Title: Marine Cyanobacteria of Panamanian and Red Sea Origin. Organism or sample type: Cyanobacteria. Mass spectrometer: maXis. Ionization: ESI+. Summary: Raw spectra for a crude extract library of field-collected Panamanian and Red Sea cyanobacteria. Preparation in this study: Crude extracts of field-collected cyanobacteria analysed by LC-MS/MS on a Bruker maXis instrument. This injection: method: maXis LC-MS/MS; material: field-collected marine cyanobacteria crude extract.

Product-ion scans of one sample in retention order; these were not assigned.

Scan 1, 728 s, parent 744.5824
133.100=6
144.126=5
236.149=40
380.307=6
428.298=11
456.363=7
474.378=30
475.378=9
482.347=5
484.359=13
486.372=6
502.418=7
698.555=35
699.559=20
700.564=8
701.567=5
712.573=100
713.578=43
714.580=10
715.592=5
742.586=7
744.579=46

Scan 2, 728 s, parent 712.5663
121.098=5
135.116=5
149.132=5
236.146=5
238.070=8
247.243=8
264.264=8
272.259=10
282.278=21
283.286=8
297.101=10
456.368=6
474.383=7
518.494=8
536.501=63
537.506=10
554.514=100
555.518=19
559.486=6
708.572=11
709.577=7
710.582=10

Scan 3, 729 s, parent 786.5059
236.147=10
272.164=5
282.149=6
300.158=18
318.169=13
328.152=11
346.165=30
347.169=8
364.177=5
474.376=10
522.377=6
554.340=5
614.365=10
615.372=5
666.473=5
674.385=5
726.490=18
727.504=11
782.588=10
783.589=18
784.606=27
786.512=100

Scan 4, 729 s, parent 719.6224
121.097=4
236.147=12
252.276=4
264.270=5
282.282=6
283.283=5
378.300=41
379.302=8
380.316=8
381.316=4
437.372=5
442.353=4
458.350=12
459.350=4
460.366=9
494.345=5
536.502=14
537.508=11
554.513=26
555.517=19
556.519=8
719.628=100

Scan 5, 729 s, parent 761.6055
144.102=5
162.109=4
236.148=16
237.150=8
238.161=3
364.176=4
456.371=8
474.375=13
475.374=6
495.361=4
496.363=6
497.366=7
499.380=5
500.389=11
504.366=4
505.363=3
522.378=7
750.233=3
757.579=47
758.589=72
759.592=51
761.612=100

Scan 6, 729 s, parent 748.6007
116.069=3
144.105=6
236.148=5
237.149=4
238.190=3
456.365=3
474.381=11
475.383=5
476.374=4
480.354=3
488.360=2
512.358=3
513.354=3
698.562=3
699.559=5
712.568=16
713.573=6
714.581=4
744.572=5
745.570=7
746.592=26
748.610=100

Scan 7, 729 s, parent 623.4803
107.089=6
146.117=5
163.118=7
259.202=6
262.258=6
311.296=16
312.296=7
338.335=6
343.294=8
353.227=7
485.355=12
494.134=6
495.148=7
561.291=8
562.285=6
620.458=6
621.308=8
621.358=6
621.389=12
621.433=8
621.484=8
623.487=100

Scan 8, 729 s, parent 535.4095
107.085=10
123.117=12
135.116=14
145.027=12
151.038=16
163.039=100
164.043=15
177.058=20
189.166=9
191.109=9
207.099=25
275.160=15
282.280=9
329.208=13
331.226=18
343.223=10
411.300=15
467.349=17
479.347=12
532.542=9
533.415=15
535.413=87

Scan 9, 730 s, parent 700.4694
228.138=6
246.145=17
256.130=9
265.111=6
274.144=11
292.152=12
302.138=8
320.151=18
321.150=5
416.214=10
420.239=7
474.377=6
475.382=5
528.334=9
529.334=7
588.350=6
589.366=5
640.455=15
696.573=4
697.563=5
697.602=7
700.476=100

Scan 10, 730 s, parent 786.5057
144.103=5
218.141=4
236.147=7
254.150=5
272.163=4
274.163=4
282.150=5
300.160=11
318.169=9
328.155=7
346.164=17
364.179=5
474.377=4
614.367=5
640.511=6
666.470=6
726.492=11
727.501=9
782.584=11
783.592=21
784.607=23
786.513=100

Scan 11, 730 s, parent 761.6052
236.149=4
237.153=4
364.177=4
420.242=3
474.378=8
475.381=6
479.355=4
482.381=4
495.355=4
496.364=6
497.369=7
498.373=8
499.379=3
500.392=3
505.372=3
522.381=5
523.390=4
730.557=5
757.580=25
758.587=52
759.591=37
761.611=100

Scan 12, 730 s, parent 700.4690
228.138=5
236.153=7
256.132=7
274.142=13
275.152=5
292.153=7
302.139=10
320.149=19
321.153=7
416.205=5
417.205=5
474.382=6
528.329=20
529.330=4
584.387=5
588.351=7
589.339=5
640.455=20
641.452=11
697.570=7
698.574=6
700.475=100

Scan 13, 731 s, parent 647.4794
147.114=6
169.103=8
243.116=7
275.200=5
297.098=6
310.307=10
324.325=7
352.323=8
366.260=9
370.333=14
405.315=5
420.122=12
457.382=10
507.324=6
521.329=7
537.271=8
553.326=8
644.488=7
644.525=11
645.310=10
645.485=15
647.479=100

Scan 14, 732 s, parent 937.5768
133.102=3
334.309=4
379.215=3
519.351=3
520.358=3
591.500=4
592.495=3
606.273=4
638.707=3
659.358=8
681.348=7
682.377=4
771.440=3
775.531=4
776.534=3
933.104=4
933.580=3
933.642=6
934.542=4
934.650=5
935.648=3
937.585=100

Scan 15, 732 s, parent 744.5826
116.070=13
236.153=16
456.337=10
457.379=10
474.378=28
475.387=22
484.367=9
486.377=21
496.354=9
498.392=9
501.398=10
502.403=10
698.557=43
699.557=26
700.570=9
711.551=8
712.571=100
713.574=77
714.579=15
740.600=9
742.577=16
744.574=64

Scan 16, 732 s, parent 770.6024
168.106=15
236.153=29
252.156=16
309.241=16
346.223=20
388.248=45
402.256=18
422.257=17
430.289=24
439.391=21
474.377=40
475.376=24
508.352=17
514.375=15
640.482=23
641.472=15
724.563=18
732.577=17
739.589=15
752.644=22
768.587=26
770.607=100

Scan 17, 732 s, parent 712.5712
95.063=8
169.041=8
236.145=23
256.081=10
297.097=20
352.283=9
369.325=11
390.245=9
446.339=14
456.363=9
473.380=8
474.378=28
475.386=10
554.515=21
558.471=13
670.550=10
708.571=29
708.625=18
709.374=12
709.581=41
710.593=100
712.578=62

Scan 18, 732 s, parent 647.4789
199.165=6
243.114=7
253.110=4
264.275=8
280.262=8
310.309=14
370.328=12
633.634=5
644.469=4
644.525=7
644.592=6
645.458=8
645.498=6
647.483=100

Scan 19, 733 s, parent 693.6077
116.070=7
237.222=5
238.221=4
246.144=7
256.129=6
274.148=9
302.133=6
320.150=14
350.265=12
352.286=39
353.289=13
380.318=19
381.318=6
382.323=4
411.357=10
506.349=9
653.313=6
690.485=4
691.448=6
691.512=32
691.593=13
693.615=100

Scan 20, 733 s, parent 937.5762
233.153=2
262.167=2
335.260=3
372.237=2
405.132=4
497.300=2
520.371=3
617.510=3
659.360=8
660.369=4
679.127=3
681.349=7
682.343=3
775.537=4
776.210=2
828.397=2
933.635=3
934.653=3
935.557=3
935.629=2
935.679=4
937.586=100

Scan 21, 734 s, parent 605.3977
107.087=5
179.069=5
207.067=8
225.087=6
227.073=5
247.179=5
266.165=7
433.238=5
433.264=7
444.833=8
473.182=7
474.320=6
491.306=9
534.158=16
545.451=6
546.160=8
549.179=7
562.278=10
588.566=8
602.446=25
603.457=100
605.403=33

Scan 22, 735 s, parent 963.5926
247.212=4
248.208=4
309.272=4
310.270=6
338.279=7
347.091=5
507.337=6
519.365=7
520.371=6
533.336=8
535.904=5
595.379=6
683.357=18
685.393=4
802.544=4
943.589=5
959.614=4
960.622=6
960.781=5
961.642=9
961.736=5
963.604=100

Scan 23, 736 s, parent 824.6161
145.102=8
146.118=22
236.147=19
321.203=8
456.369=11
474.379=37
475.380=12
476.377=8
502.417=8
540.352=21
656.409=6
706.541=7
778.582=61
779.586=22
780.583=14
792.607=20
793.594=9
804.684=7
820.627=8
821.603=17
822.601=10
824.624=100

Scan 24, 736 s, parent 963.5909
145.105=6
146.117=10
159.026=6
261.108=8
333.121=7
445.290=9
520.370=6
525.257=6
551.356=6
595.388=8
683.367=14
801.538=6
856.706=6
943.573=6
944.594=7
959.608=6
959.712=8
960.563=6
960.611=10
960.680=6
960.768=6
963.601=100

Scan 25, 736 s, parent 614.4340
109.102=6
127.075=4
135.048=5
135.118=4
146.120=6
191.138=8
210.944=4
239.087=7
275.232=4
311.251=8
335.252=5
337.266=5
361.162=5
390.186=14
475.234=5
502.315=26
503.321=11
558.379=7
599.498=7
600.526=5
600.577=5
614.439=100

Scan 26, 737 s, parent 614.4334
134.106=2
145.100=2
147.115=2
149.126=3
163.103=2
309.249=2
311.269=4
337.278=2
372.182=3
390.188=11
391.196=5
392.186=3
428.243=4
502.312=37
503.316=15
504.311=3
558.372=3
558.422=2
596.300=3
599.503=4
612.448=2
614.438=100

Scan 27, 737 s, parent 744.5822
144.097=9
236.150=20
428.294=9
456.367=14
460.325=9
474.336=9
474.378=32
475.386=16
484.365=9
502.412=11
530.445=10
573.499=16
698.557=45
699.566=15
701.567=9
712.468=10
712.571=100
713.578=43
714.581=12
741.587=15
742.523=15
744.576=68

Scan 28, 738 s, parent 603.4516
105.067=7
109.097=6
129.061=7
156.071=5
157.102=6
191.173=7
477.309=5
583.462=6
593.361=7
600.406=8
600.534=6
601.478=23
603.461=100

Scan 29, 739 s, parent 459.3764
164.117=7
176.086=6
179.067=5
233.093=5
345.214=8
424.386=4
442.357=4
456.363=5
457.338=32
457.460=6
459.379=100

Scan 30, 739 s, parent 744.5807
173.130=12
236.147=56
237.157=16
313.275=11
400.267=12
458.337=12
460.353=17
461.329=12
470.377=14
474.338=27
474.378=34
484.352=13
492.367=13
494.347=11
698.552=39
699.558=14
701.579=18
712.573=100
713.578=28
741.559=11
742.579=17
744.571=77

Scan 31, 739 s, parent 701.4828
144.100=27
236.148=98
274.144=7
320.145=12
320.185=7
375.183=9
417.206=8
428.337=19
446.348=76
450.323=18
456.364=25
459.314=9
468.331=53
474.378=100
478.353=12
496.362=43
528.333=11
588.349=7
589.334=8
640.454=8
699.423=8
701.487=34

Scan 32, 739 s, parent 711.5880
122.095=9
236.148=64
237.153=17
279.089=7
297.095=8
446.347=9
447.349=18
448.351=7
454.353=7
457.364=8
468.340=8
469.330=8
472.358=7
474.379=39
475.387=18
476.382=14
707.561=100
708.453=9
708.568=99
709.441=6
709.572=36
711.593=74

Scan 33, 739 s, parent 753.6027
104.106=10
218.138=9
236.149=42
380.315=9
446.343=10
454.360=10
474.376=37
475.382=16
494.347=13
496.360=32
498.378=21
514.374=9
516.380=9
710.393=10
712.564=8
737.606=14
749.612=72
750.522=9
750.608=30
751.528=9
751.624=100
753.607=53

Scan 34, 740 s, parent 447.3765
93.083=10
132.076=8
149.137=7
445.324=8
445.406=7
447.380=100

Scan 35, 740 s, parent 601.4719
121.103=5
218.139=7
279.188=5
293.223=6
311.300=6
351.387=8
403.167=7
586.761=7
598.444=7
599.395=10
599.482=6
601.477=100

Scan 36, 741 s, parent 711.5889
144.103=8
162.110=8
236.149=32
237.151=11
238.151=11
366.301=11
446.347=12
447.344=11
456.366=9
457.371=10
469.334=14
470.341=9
472.357=17
474.377=15
475.383=21
476.384=10
497.377=7
498.368=7
707.565=91
708.568=100
709.567=40
711.594=75

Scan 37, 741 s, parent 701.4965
144.103=14
200.126=6
218.140=8
236.148=85
239.238=8
428.335=19
446.345=48
450.320=17
456.368=32
459.316=7
460.310=8
468.331=40
474.378=100
478.350=16
496.359=26
538.517=9
589.386=8
697.645=7
698.553=7
698.630=7
699.503=10
701.502=43

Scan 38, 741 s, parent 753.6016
144.100=12
162.111=20
236.150=62
380.318=14
446.346=14
472.357=13
474.379=33
475.380=10
481.373=10
494.344=8
496.361=47
498.376=32
514.367=8
515.374=12
667.489=9
712.569=31
736.612=9
749.613=65
750.503=9
750.612=65
751.622=100
753.610=54

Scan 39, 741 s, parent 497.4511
161.097=9
203.073=8
227.199=6
246.912=9
383.227=6
405.412=6
406.413=8
451.366=17
451.462=6
457.342=29
459.479=6
462.329=8
463.410=8
477.425=6
479.440=5
480.451=10
494.351=9
494.565=6
495.350=10
495.567=13
497.455=100

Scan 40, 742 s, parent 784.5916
144.103=9
162.116=7
200.128=8
218.138=8
236.148=20
237.151=8
260.151=8
456.371=12
474.376=11
480.377=10
496.357=14
498.381=9
520.363=16
522.379=16
523.399=7
528.391=17
542.401=10
584.449=10
639.500=24
684.505=8
782.591=55
784.601=100

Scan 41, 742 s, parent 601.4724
183.139=7
186.079=6
198.129=7
208.132=7
223.156=7
331.335=5
436.857=9
443.357=8
559.425=7
598.417=6
598.448=9
599.102=6
599.378=16
599.512=11
599.577=10
601.478=100

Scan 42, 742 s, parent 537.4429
149.138=5
262.262=6
265.266=7
276.267=5
282.278=6
282.328=7
311.254=5
316.820=6
422.318=10
443.380=5
471.428=5
471.797=5
520.438=7
520.528=5
522.519=9
534.386=6
534.427=11
535.273=12
535.323=8
535.381=13
535.438=9
537.447=100

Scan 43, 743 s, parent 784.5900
162.110=8
236.151=29
237.155=11
260.147=7
274.163=10
330.230=7
456.371=12
474.378=17
496.364=10
497.359=8
498.373=6
520.365=7
522.381=12
528.387=22
529.386=13
542.402=7
639.505=13
640.513=15
668.506=11
781.588=7
782.592=37
784.601=100

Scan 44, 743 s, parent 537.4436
109.101=6
135.115=4
137.057=4
169.196=5
185.120=5
254.244=4
264.265=7
453.787=11
471.792=4
489.424=4
499.390=4
505.432=5
519.459=3
534.377=7
534.442=6
535.268=3
535.324=4
535.422=15
535.474=9
537.448=100

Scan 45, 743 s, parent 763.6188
236.148=14
237.154=4
456.368=2
474.379=6
475.377=4
479.359=2
480.361=2
481.374=2
494.342=2
496.364=7
497.364=12
498.374=6
499.382=9
500.386=7
501.388=2
522.383=3
713.577=4
732.579=5
759.596=45
760.605=100
761.609=57
763.624=13

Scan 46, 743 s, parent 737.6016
144.100=8
145.101=4
236.149=31
237.154=11
454.349=4
455.354=4
456.368=5
460.397=8
472.360=20
473.367=21
474.372=16
496.360=5
497.365=14
498.367=10
500.392=8
720.620=5
733.580=100
734.489=6
734.585=72
735.495=7
735.591=31
737.611=40

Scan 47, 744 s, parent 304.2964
91.057=64
212.234=100

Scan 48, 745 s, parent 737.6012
236.149=28
237.152=9
238.157=6
253.070=5
454.352=7
455.359=6
461.399=7
472.366=12
473.368=24
474.375=19
480.364=6
496.360=7
497.368=11
498.370=9
500.393=9
501.396=6
733.582=100
734.492=5
734.584=79
735.498=6
735.588=33
737.612=35

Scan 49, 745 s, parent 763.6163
144.101=3
236.149=19
237.152=11
238.151=4
474.376=7
478.354=3
479.356=4
480.366=4
481.374=4
496.364=11
497.369=17
498.374=15
499.383=24
500.386=7
522.374=3
713.575=3
732.581=6
733.590=4
759.598=72
760.604=100
761.610=60
763.624=15

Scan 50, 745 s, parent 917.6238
315.127=9
323.112=10
333.097=14
351.102=16
356.206=7
395.142=9
407.163=11
504.262=11
507.313=11
614.430=13
641.248=8
746.505=7
754.550=8
805.521=8
808.522=9
857.608=12
858.622=10
914.597=26
914.674=22
915.614=28
915.680=16
917.633=100

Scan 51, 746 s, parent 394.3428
134.098=15
185.136=4
253.168=4
268.182=3
269.172=4
323.258=9
324.263=6
377.367=5
392.188=5
394.346=100

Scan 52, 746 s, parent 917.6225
133.114=8
160.074=8
200.871=9
254.140=8
291.084=12
291.230=8
333.098=9
401.261=10
437.219=8
530.407=8
564.361=8
639.281=13
745.488=10
857.601=19
899.562=10
913.640=8
913.715=11
914.598=27
914.675=34
915.604=15
915.637=14
917.633=100

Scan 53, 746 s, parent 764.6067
144.101=4
162.109=3
236.148=9
237.152=7
309.243=3
456.362=4
474.379=11
476.335=3
479.354=5
480.362=5
496.359=3
497.365=8
498.370=12
499.378=10
500.387=14
501.391=3
732.576=16
733.579=5
759.599=3
760.602=100
761.609=77
762.618=56

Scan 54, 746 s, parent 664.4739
129.098=7
134.033=8
137.045=71
138.049=14
145.026=16
162.124=7
177.054=100
178.055=17
251.099=7
262.149=7
303.282=7
312.294=7
330.140=7
380.210=7
430.326=9
440.228=13
474.380=7
645.474=21
646.450=7
661.485=21
661.653=9
664.476=42

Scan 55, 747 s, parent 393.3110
134.099=21
149.023=8
157.101=5
167.033=10
171.114=10
173.094=6
197.134=6
207.120=6
209.130=10
211.148=6
213.126=6
229.154=10
242.163=7
251.179=6
253.159=11
254.159=7
267.168=5
268.182=55
269.187=12
323.258=10
391.197=10
393.315=100

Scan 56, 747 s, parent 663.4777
137.046=84
145.026=11
147.112=9
159.117=9
163.147=8
177.054=100
178.060=8
236.144=14
278.138=8
383.325=9
426.432=10
440.227=13
489.386=10
509.447=9
552.354=14
553.369=9
645.475=11
646.487=13
659.453=11
660.476=17
661.489=22
663.480=22

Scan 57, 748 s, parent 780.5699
218.139=49
236.150=75
260.153=36
332.169=45
402.248=29
456.369=63
474.376=47
498.380=28
520.364=35
528.390=74
529.396=42
542.405=43
584.444=31
628.479=33
638.495=29
639.504=100
640.509=38
693.510=50
776.643=29
777.637=61
778.623=65
780.576=48

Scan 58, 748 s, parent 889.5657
227.074=4
231.180=4
356.155=4
472.347=4
519.238=6
531.241=7
534.255=4
548.287=5
549.247=4
576.271=4
592.262=4
594.285=5
609.264=9
610.301=6
775.529=4
827.553=8
870.563=9
885.669=5
886.628=6
887.572=100
887.664=35
889.570=29

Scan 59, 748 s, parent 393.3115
109.101=5
133.102=4
157.100=4
171.116=5
173.093=4
179.175=3
187.116=4
195.118=4
207.115=4
209.132=4
214.135=5
215.140=4
224.157=4
225.163=4
235.147=4
241.158=4
253.158=10
254.160=3
268.181=38
269.187=12
391.155=4
393.315=100

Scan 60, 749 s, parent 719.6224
116.073=8
236.149=22
237.150=6
378.303=41
379.302=14
380.316=12
381.319=7
435.355=6
437.372=16
438.369=6
440.341=7
442.361=7
458.344=6
460.362=15
472.361=6
494.345=7
496.367=7
497.370=7
684.465=6
716.523=6
717.596=6
719.630=100

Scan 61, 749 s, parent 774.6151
176.129=6
190.975=5
223.063=9
236.144=10
281.050=7
299.052=6
311.250=6
371.103=9
406.280=6
445.124=5
446.129=8
482.377=7
494.277=5
495.294=7
500.394=5
512.351=6
514.374=7
770.636=8
771.595=9
772.533=7
772.608=41
774.623=100

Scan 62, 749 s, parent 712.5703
104.111=4
144.105=5
163.123=4
219.097=4
236.149=14
237.165=4
424.265=5
426.395=5
447.351=4
456.371=6
458.380=5
472.363=4
474.376=12
475.387=10
476.378=4
680.500=4
708.567=17
708.635=12
709.583=23
710.592=100
710.692=7
710.988=4

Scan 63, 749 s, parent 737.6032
144.098=8
236.150=38
237.153=22
454.344=7
456.362=6
457.378=6
460.396=8
472.359=18
473.367=20
474.374=21
475.380=18
476.382=12
478.351=7
496.367=9
497.361=8
498.377=8
500.396=6
733.582=100
734.586=75
735.515=7
735.588=31
737.614=52
